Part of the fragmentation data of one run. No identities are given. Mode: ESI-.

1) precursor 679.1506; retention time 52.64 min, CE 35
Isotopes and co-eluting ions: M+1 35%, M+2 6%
399.2486 (7)
502.3869 (8)
503.4773 (32)
510.0714 (6)
521.6269 (7)
618.3307 (10)
619.3740 (7)
633.6323 (5)
635.2663 (100)
637.3636 (7)
643.4040 (6)
646.3597 (22)
660.2527 (14)
661.3824 (45)

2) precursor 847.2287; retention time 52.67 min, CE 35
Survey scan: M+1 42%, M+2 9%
803.2913 (100)
804.3410 (8)

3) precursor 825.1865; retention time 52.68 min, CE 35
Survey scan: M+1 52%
545.3726 (44)
563.4435 (27)
622.2698 (18)
632.3575 (19)
663.3814 (20)
739.2444 (20)
746.4163 (13)
780.4434 (43)
781.2934 (100)
789.4280 (14)
792.2606 (47)
802.8882 (13)
806.2798 (36)
807.3507 (16)

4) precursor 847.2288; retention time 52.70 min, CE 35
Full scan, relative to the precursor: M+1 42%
803.2966 (100)
804.2363 (5)

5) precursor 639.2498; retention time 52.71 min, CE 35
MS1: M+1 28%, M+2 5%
301.1003 (40)
302.2361 (17)
442.4785 (24)
463.2424 (56)
464.2043 (100)
520.1450 (11)
580.4925 (11)
587.3510 (11)
595.1507 (33)
596.4084 (79)
618.3544 (11)
621.3131 (10)
622.2346 (11)
623.8289 (15)

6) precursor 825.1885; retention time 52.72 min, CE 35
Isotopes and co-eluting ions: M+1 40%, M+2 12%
300.9176 (8)
545.0827 (31)
599.6015 (6)
663.2493 (11)
738.5383 (16)
746.4336 (5)
779.7758 (29)
781.2352 (100)
788.1863 (10)
792.4371 (13)
793.5455 (8)
803.4760 (7)
806.3367 (22)
807.3282 (20)

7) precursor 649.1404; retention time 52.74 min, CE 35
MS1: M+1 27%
313.2102 (5)
455.5555 (5)
473.3940 (100)
587.1778 (6)
588.4078 (4)
589.4194 (8)
605.1219 (8)
630.2874 (4)
631.3275 (22)

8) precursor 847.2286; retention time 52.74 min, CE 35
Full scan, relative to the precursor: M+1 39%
803.2829 (100)

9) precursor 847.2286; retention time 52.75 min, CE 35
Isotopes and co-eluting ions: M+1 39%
803.2936 (100)
804.2677 (21)

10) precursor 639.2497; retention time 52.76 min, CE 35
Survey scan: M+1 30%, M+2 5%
331.9966 (19)
463.1996 (49)
464.2672 (100)
476.9756 (23)
495.5753 (22)
520.0197 (16)
563.1030 (16)
579.3972 (42)
580.3056 (16)
595.6463 (23)
596.4337 (83)
608.7010 (17)
621.8329 (29)
622.5307 (22)

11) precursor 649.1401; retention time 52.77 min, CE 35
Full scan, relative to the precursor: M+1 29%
313.2415 (4)
455.3966 (5)
473.4543 (100)
587.4854 (8)
589.3951 (8)
605.3220 (7)
607.3281 (5)
613.3284 (3)
630.5300 (7)
631.4622 (22)

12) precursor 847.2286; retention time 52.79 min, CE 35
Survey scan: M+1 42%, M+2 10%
803.2793 (100)

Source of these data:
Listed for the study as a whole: Petroselinum crispum, blank sample
Mass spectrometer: LTQ-FT (Thermo Fisher Scientific)
Run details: cultivar: Paramount; tissue: shoot; organism: Petroselinum crispum
Project: LC-MS analysis of parsley
